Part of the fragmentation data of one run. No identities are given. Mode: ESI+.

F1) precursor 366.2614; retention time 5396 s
+++, 20-50%	321.2980 322.7225 265.8347 271.1647 186.7769 226.0996 106.0539 275.3082 140.0726 155.8254 232.2702
++++, 50-100%	197.0589

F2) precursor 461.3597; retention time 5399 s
+, 0-5%	443.4456 401.2439
++, 5-20%	148.9717 83.0508 288.0818
+++, 20-50%	99.1329 321.1891 307.0834
++++, 50-100%	289.1149 141.1337 303.0911 155.1124

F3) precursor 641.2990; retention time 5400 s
+, 0-5%	249.2939 284.3428 524.6079 318.2751
++, 5-20%	340.0323 623.0736
+++, 20-50%	267.2350
++++, 50-100%	624.2228

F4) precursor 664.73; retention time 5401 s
+, 0-5%	629.6224
++, 5-20%	607.4501 552.4365 609.5078
+++, 20-50%	646.8445 647.8203
++++, 50-100%	608.4504

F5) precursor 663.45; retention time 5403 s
++, 5-20%	551.3690 646.8869
++++, 50-100%	607.4365

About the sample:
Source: Homo sapiens
Acquired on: LTQ Orbitrap Velos
Run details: time: 48 h; treatment: icMERS-CoV infection; extract: MPLEx chloroform phase (lipids); method: lipidomics, positive mode, HSS T3 column, LTQ Orbitrap Velos; material: primary human microvascular endothelial cells
Data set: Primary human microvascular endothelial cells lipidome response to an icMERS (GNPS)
